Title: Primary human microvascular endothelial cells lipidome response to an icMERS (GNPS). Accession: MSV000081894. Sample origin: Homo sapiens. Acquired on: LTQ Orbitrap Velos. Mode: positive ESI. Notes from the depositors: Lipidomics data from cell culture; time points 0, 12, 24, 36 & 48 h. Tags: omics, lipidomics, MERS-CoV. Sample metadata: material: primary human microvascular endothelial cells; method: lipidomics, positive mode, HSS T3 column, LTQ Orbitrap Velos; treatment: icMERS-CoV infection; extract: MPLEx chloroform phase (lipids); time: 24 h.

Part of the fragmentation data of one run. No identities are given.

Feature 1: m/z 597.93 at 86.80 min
153.1575 69
197.2205 59
280.0577 86
323.2035 161
353.7936 174
355.4322 60
365.1261 171
371.2348 67
381.2333 104
384.3543 61
395.2646 88
396.2015 71
407.4873 60
430.4390 73
435.4821 128
453.2312 109
454.9044 96
460.0349 116
478.0246 58
479.4086 59
499.2071 79
510.5762 140
512.4430 126
513.4172 76
538.3150 288
540.3284 457
541.2826 65
553.7125 116
560.3514 233
561.6788 154
562.2991 184
577.2422 82
579.7236 512
580.5394 117
581.4187 999
588.9941 374

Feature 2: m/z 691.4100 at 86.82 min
301.2394 270
322.1705 13
351.4285 15
379.3428 17
413.2855 999
414.2651 19
434.2615 11
463.6835 20
503.5782 14
545.4649 19
552.4076 11
555.2146 19
571.7676 10
578.4551 11
589.6354 16
603.8799 11
606.2516 12
609.6116 12
618.4567 14
631.5170 21
632.5980 33
637.2351 29
648.6437 22
649.6232 12
653.6520 21
655.3942 13
662.0269 14
664.9437 10
673.4949 123
674.5568 89
676.2024 14
683.3566 17

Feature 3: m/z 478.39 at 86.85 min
96.8549 16
102.1276 56
114.9225 21
167.9930 86
181.9710 21
190.9929 23
192.1754 21
211.0275 23
211.2599 21
304.9032 209
305.0437 23
322.9136 175
360.8372 259
419.8511 999
452.1511 25

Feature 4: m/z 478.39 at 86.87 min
123.1287 139
168.1688 121
178.9937 91
183.1565 59
198.2208 96
258.0078 66
263.2301 139
264.3227 60
265.0037 86
269.1826 131
293.1588 103
303.2043 66
320.3659 72
336.1695 59
341.8618 92
343.0187 252
349.4028 129
365.1699 89
377.2301 82
379.0353 215
389.2578 62
390.6839 109
392.8861 200
415.3726 124
416.1140 137
418.0093 254
418.8104 288
420.1097 385
421.3127 186
433.3392 153
436.8953 272
437.9456 60
442.3140 83
443.3342 106
460.1855 857
461.2566 999

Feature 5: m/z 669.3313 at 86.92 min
165.2032 17
167.1139 21
181.2053 16
193.1111 11
195.1539 15
205.2360 11
220.9711 11
277.2478 60
294.7252 31
305.1723 16
321.3709 13
329.0938 14
340.1079 256
433.2273 20
436.0738 132
437.2128 21
439.9135 12
468.3184 20
524.6748 30
535.8491 11
538.8431 53
550.8235 19
552.6221 168
558.4750 22
584.2839 21
585.2542 19
591.2429 13
595.4587 13
606.7271 35
609.5930 23
610.2302 22
611.3669 41
643.9307 18
649.8835 29
651.6420 478
652.4373 999

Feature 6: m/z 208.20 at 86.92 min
100.1115 999
182.1898 622

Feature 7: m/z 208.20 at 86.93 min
54.9453 75
110.1045 75
124.1020 45
149.1480 237
163.0897 57
166.9194 842
168.0201 54
190.9592 999

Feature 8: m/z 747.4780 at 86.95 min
184.0738 31
301.0990 161
441.8229 13
468.4899 11
469.3622 999
606.6686 95
611.4714 10
648.6212 25
649.5849 10
662.5391 15
666.0101 12
687.5331 13
689.4421 12
704.5654 36
729.8081 17
730.7147 43
739.0892 14

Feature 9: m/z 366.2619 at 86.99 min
81.0599 159
83.1193 118
106.0873 113
135.1133 212
137.1703 154
138.0069 113
140.1315 121
147.0839 225
151.0703 104
169.1506 100
194.1101 215
198.2022 298
200.0498 126
219.2736 122
223.2550 245
232.2789 130
242.3043 381
245.1974 164
252.1782 192
255.2315 185
268.2701 155
270.3156 180
275.2524 196
279.0357 187
280.2936 181
281.9553 462
291.2738 159
301.2843 257
307.3240 220
309.0840 999
319.1054 135
321.9356 876
322.8604 196
324.2105 308
340.1100 258
350.1716 213

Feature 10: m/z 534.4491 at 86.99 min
133.0682 81
218.1750 81
288.9074 181
300.9057 158
347.9212 201
415.8572 423
474.8712 999
475.8720 268

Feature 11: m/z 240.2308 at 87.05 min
81.0610 35
95.1235 44
98.0666 26
133.1193 54
151.1673 23
152.1387 229
154.2031 331
166.2174 229
167.0865 54
169.2216 531
170.2201 44
177.1220 29
178.1229 29
179.0595 71
180.2326 556
181.2021 999
182.0930 559
183.2175 235
187.1168 61
195.2030 122
199.2507 57
199.9851 126
205.1663 37
206.2640 88
207.1774 153
222.2372 538
223.1904 377

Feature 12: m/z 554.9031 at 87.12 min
222.1907 15
259.1248 14
271.3231 16
310.8352 19
313.2290 15
354.4008 76
370.7085 13
387.3405 29
400.0349 21
401.4085 20
415.0592 13
427.8100 17
429.1747 17
465.3859 19
467.2150 14
470.4669 194
479.4121 14
495.2333 33
497.4872 22
498.4380 23
536.6514 117
537.8892 999

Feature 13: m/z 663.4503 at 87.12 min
439.2012 135
495.2636 999
551.3264 760
607.3892 220
663.4485 24

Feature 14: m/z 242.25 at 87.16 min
81.0077 34
98.1098 15
112.0075 20
126.0762 46
139.1753 22
143.1703 586
151.1429 40
154.1374 59
164.9220 14
169.1772 52
174.1004 17
181.9845 999
183.0517 445
185.1690 86
197.1632 223
198.2177 51
200.0894 107
207.2360 143
224.1475 242

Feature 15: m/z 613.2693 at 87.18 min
219.0535 21
239.2241 231
273.8392 25
283.2810 86
295.0251 24
309.2037 25
311.2252 51
313.0606 46
339.9551 238
341.4216 26
356.1740 151
357.2497 95
358.1323 72
369.3667 31
373.4300 57
418.2006 25
435.2761 31
441.3383 47
477.1501 28
483.3010 37
504.3054 23
519.6803 21
524.6384 20
528.4844 91
529.1510 28
544.7347 33
554.4112 25
555.6201 25
577.4615 65
578.1995 42
581.2234 23
583.6446 20
593.7114 54
595.3544 167
596.2725 999
597.3474 60

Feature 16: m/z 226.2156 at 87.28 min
58.0717 221
108.0833 55
125.0179 41
139.1755 18
142.0701 108
150.1906 97
151.1770 55
155.1655 88
164.0992 175
166.2048 337
167.1848 279
168.0256 147
169.1985 511
180.2202 999
181.2195 162
183.1160 42
184.0124 123
185.0989 329
186.0023 75
192.2213 102
199.1267 32
206.9579 24
208.2062 669
209.2335 378

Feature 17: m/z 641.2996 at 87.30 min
185.1344 12
191.1205 16
249.2483 65
267.3128 485
268.0896 16
297.1112 17
316.3676 19
339.9818 174
353.2933 36
369.2376 13
371.3356 22
383.2618 19
397.2696 15
401.2396 19
413.2683 12
439.2360 13
454.3180 29
511.3987 20
524.4775 52
527.4464 23
538.7084 16
547.6083 15
551.5457 12
557.0342 13
559.2870 29
572.7792 26
581.8677 35
583.4623 16
599.4396 12
600.6068 41
613.6223 14
621.5529 13
622.8237 130
624.1714 999
625.1687 72
633.0593 18

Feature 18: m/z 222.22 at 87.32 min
100.0163 153
125.0007 289
136.1068 190
163.1664 213
167.0695 129
181.1644 533
182.1063 999
187.1684 133
207.1850 113

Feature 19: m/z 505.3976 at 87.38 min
107.0556 108
175.0546 92
178.1687 106
194.2446 88
277.3268 200
281.2735 167
283.2591 90
289.2359 85
290.3463 99
291.2401 274
295.2073 89
309.1631 116
323.3414 76
327.0859 171
368.7986 93
375.2608 109
380.4463 225
406.1814 188
411.3648 107
420.1387 340
431.9845 102
434.4127 287
435.5327 77
440.1031 114
443.4388 107
445.3488 531
447.3613 635
460.1128 118
463.0909 99
469.2153 158
478.4140 194
488.4572 379
489.2224 320
496.9397 999
497.5480 443
500.2463 454

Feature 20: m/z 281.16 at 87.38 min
100.9662 100
104.9913 164
149.0229 569
150.0265 999
151.0272 763
244.9153 107

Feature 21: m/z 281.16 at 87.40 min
127.1695 13
139.1244 11
149.1148 102
150.1288 131
151.0859 93
165.2047 16
166.9628 20
178.1074 10
205.1217 193
206.0699 386
207.0768 999
207.7767 13
223.2130 29
245.2786 36
264.3043 54

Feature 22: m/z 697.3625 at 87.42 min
153.1338 25
207.1088 20
309.3649 20
311.2669 152
323.2543 999
339.2975 17
339.9971 266
394.4160 24
398.7519 18
435.1149 32
441.3070 29
469.4695 19
552.8346 23
555.2266 22
564.5153 44
580.7430 134
581.3793 24
584.1231 17
598.3860 20
599.4958 129
607.5854 19
612.1348 42
613.1354 38
637.2778 36
637.8873 25
638.8271 47
639.6102 47
640.5875 32
653.9625 36
654.8869 20
662.2321 37
663.7886 18
665.5677 39
678.5126 109
679.7195 464
680.4554 844

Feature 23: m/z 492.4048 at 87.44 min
165.1115 97
177.9033 51
207.1235 72
216.2697 66
224.1417 34
226.2554 75
289.1754 64
290.2901 42
292.2591 88
295.0853 41
299.0980 64
329.2648 40
342.3476 117
345.1829 50
357.2669 186
359.3468 71
374.3930 43
379.1790 32
386.3297 72
407.2640 47
408.7876 44
420.2662 69
429.1819 45
432.3548 295
433.8885 126
434.5327 34
436.3873 171
437.2549 42
439.1884 52
447.3610 999
449.4247 82
450.3532 40
475.0381 837
475.8075 148
476.4695 122
484.3960 40

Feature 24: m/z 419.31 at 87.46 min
99.0823 59
123.0999 25
127.1481 592
140.1356 70
141.1810 210
149.0423 396
151.1072 28
155.1115 26
165.0593 44
193.1911 24
229.2795 23
261.1107 555
265.2502 23
275.1227 999
279.1613 92
289.0841 447
293.1646 336
301.1286 42
306.3068 34
307.2460 134
309.2701 58
312.0323 46
317.3313 40
321.2764 44
334.9279 46
341.3661 26
345.2969 43
360.9411 121
363.3509 69
375.1946 47
377.0357 49
379.1469 30
383.3945 89
402.3454 79
403.4357 43
404.1782 45

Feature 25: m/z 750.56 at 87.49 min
184.1596 54
222.9499 59
281.0258 57
301.2071 70
336.2201 130
340.1555 70
364.3505 427
383.1869 64
386.2917 78
387.3418 238
390.3523 999
433.4169 64
443.2670 64
451.4288 91
462.5254 60
469.5590 94
471.3232 278
495.4318 63
519.3505 64
521.3777 134
522.3224 61
529.4601 95
575.4633 76
598.3941 73
609.6395 123
626.5189 94
627.6360 137
651.2104 92
663.7633 135
664.5658 169
680.4645 131
690.7961 272
696.6565 52
732.6717 917
733.5554 101
745.2828 58

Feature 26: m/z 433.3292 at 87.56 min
85.1221 478
123.1017 15
127.0853 770
141.1327 904
148.9821 299
154.1465 68
179.1706 12
197.1272 16
211.0796 13
212.8088 25
275.2336 999
289.2592 888
290.0446 12
293.2533 253
307.2678 319
310.2790 22
320.9806 62
321.9332 13
322.9852 34
345.1641 19
348.1683 23
361.0570 17
372.3911 15
374.2378 22
375.2973 40
388.8774 18
397.4072 12
415.3961 66
416.3561 38
423.9807 16

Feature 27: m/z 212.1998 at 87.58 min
122.1165 21
126.1464 190
138.1555 195
139.1790 45
141.1026 999
153.0731 263
156.1989 32
169.1985 124
169.9986 45
171.2127 168
176.2267 69
194.1459 869

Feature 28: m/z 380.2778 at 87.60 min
136.9677 135
164.0854 45
193.0976 61
195.1918 189
205.0406 113
261.0074 114
266.2666 147
267.9620 135
268.8589 49
275.9587 70
277.8962 131
283.2627 41
293.3242 106
295.1974 145
302.3496 72
306.3807 45
317.2632 242
319.2528 175
320.2295 488
321.3488 310
322.2091 170
323.1993 56
335.3096 64
336.2497 271
338.8788 158
346.3394 165
351.9674 226
353.3561 182
362.4132 999
363.3308 982
364.4456 203

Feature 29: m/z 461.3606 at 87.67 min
83.1165 93
85.0870 310
99.1106 390
113.0756 94
141.1003 848
149.0894 100
155.1225 639
167.0970 41
179.1667 11
255.1830 10
289.0644 999
301.6885 11
303.0760 744
303.9521 10
307.1745 390
321.1993 269
375.7112 11
399.2189 16
401.1700 23
403.1279 36
443.3919 35
444.4630 31
453.0774 18

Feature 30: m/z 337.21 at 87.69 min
97.0885 74
119.0236 58
121.0099 218
122.9941 254
135.1629 102
137.1790 60
140.1395 131
153.0433 125
155.1625 200
193.1914 421
221.1501 176
238.2142 65
245.2148 292
249.1158 223
253.0518 328
255.2599 204
263.2391 247
277.1412 270
279.2831 493
292.2370 73
293.3533 56
295.1084 163
295.7995 62
301.2089 198
319.2496 999
320.3264 597

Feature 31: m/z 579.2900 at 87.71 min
301.1654 999
521.3417 11
561.9157 13
562.7190 96
571.1303 22

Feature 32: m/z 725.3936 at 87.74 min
333.3432 268
340.0035 201
352.0842 60
362.3276 117
364.2964 397
365.3631 196
367.3631 81
368.4363 79
400.9848 105
427.4089 86
443.2682 70
473.3021 88
517.5607 70
552.8187 91
577.5197 70
579.7286 124
580.6577 270
591.4828 199
601.8239 180
605.6612 116
608.7602 442
609.3832 59
627.6147 525
628.7394 94
639.9089 131
651.4611 72
665.5566 119
666.5304 732
667.3845 137
673.0429 62
681.6080 73
696.3900 123
707.2772 307
708.3947 999
709.1030 199
716.9525 62

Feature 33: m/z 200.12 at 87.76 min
86.1003 188
95.0321 149
99.1179 388
110.1203 164
136.9464 94
140.0662 414
143.9823 155
154.1419 999
156.1566 64
159.0362 519
171.1143 285
182.1480 408

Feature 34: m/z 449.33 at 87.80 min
85.0866 289
86.1150 190
141.1107 798
142.1190 724
143.1258 136
149.1043 61
150.0814 29
151.1253 20
168.1041 14
181.1737 13
214.0406 11
237.2274 18
265.2084 18
288.2672 62
289.2427 315
290.1929 999
291.1792 935
295.2122 22
307.2936 100
308.2115 175
309.2439 301
313.2014 15
340.3225 12
349.2538 16
365.0534 35
367.4206 14
389.2665 12
393.1281 16
401.3015 19
402.3523 17
404.1538 21
411.1630 15
414.6746 14
431.4217 129
432.2997 52
433.3675 12

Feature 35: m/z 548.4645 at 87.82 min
137.9209 77
148.8690 76
179.1555 188
224.2095 156
237.2377 95
264.3207 142
265.1201 73
270.3335 198
297.0868 91
301.2089 79
306.2585 74
310.8349 163
327.7093 291
362.6620 96
365.8554 72
402.2254 102
407.0396 100
413.0951 100
418.3316 80
419.0143 131
420.8637 125
427.1827 84
463.2477 510
471.4113 142
475.4684 164
490.0240 294
491.3877 105
493.1980 82
505.2664 93
510.4223 81
513.2817 107
530.5330 773
531.3855 999
532.0146 132
532.6521 146
540.0344 178

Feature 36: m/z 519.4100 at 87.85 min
151.1032 123
187.9526 79
191.1768 121
196.0838 83
209.1481 57
225.0335 73
253.2479 92
263.2133 183
279.2666 96
293.3074 122
295.0792 69
300.8333 61
302.9939 112
309.1868 101
334.0898 84
343.2585 102
347.3883 56
367.3147 73
371.2895 65
383.9631 194
387.9792 69
393.1276 79
402.0147 97
407.1327 235
434.2868 97
434.8871 217
442.1838 103
459.5134 57
461.3423 252
483.2577 96
484.3550 327
484.9706 68
492.5090 228
501.3303 999
502.4763 263
510.9779 100

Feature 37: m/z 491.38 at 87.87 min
127.1677 40
161.9339 59
175.1761 49
179.0761 108
190.0397 37
197.0758 42
250.1852 56
252.2700 121
259.2891 43
294.9972 39
302.1639 40
306.9275 68
319.3491 148
355.1038 83
363.0932 95
372.4229 79
374.3280 47
379.1298 139
393.2863 64
406.0165 193
407.0829 41
415.1452 79
431.4038 176
433.4550 131
435.3025 347
445.4259 41
447.4310 39
449.1818 102
449.9514 108
455.2207 109
456.4264 38
464.5058 148
473.5441 592
474.4056 681
483.2271 68
491.3798 999

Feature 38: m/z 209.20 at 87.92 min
139.1442 45
149.0254 999
166.9871 514
168.1290 17
190.9995 803

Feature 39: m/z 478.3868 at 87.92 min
98.0774 26
102.1272 76
167.9936 88
177.8428 23
184.0105 23
197.9210 26
263.9001 79
292.3072 26
304.9020 246
312.1978 23
322.9138 220
329.2112 31
336.3415 22
351.1610 22
360.8378 383
382.8300 26
397.6724 22
417.7038 24
418.8570 29
419.8504 999
426.1865 22
444.7542 26

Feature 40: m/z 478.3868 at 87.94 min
102.0775 52
138.1704 35
170.9301 29
191.0826 31
196.9394 55
250.0599 84
257.2376 32
270.1678 32
272.2423 44
279.2454 68
308.1761 30
318.2366 49
319.1641 46
321.2073 33
339.1738 71
341.4096 125
343.0331 79
357.2693 29
360.7587 51
362.0869 35
392.2801 35
394.0838 81
409.1671 42
418.1625 72
419.1576 264
420.2076 91
422.4498 30
427.3586 38
433.1410 162
437.1083 73
438.1242 103
443.2852 95
446.0636 117
448.0043 87
460.3799 999
461.3438 459
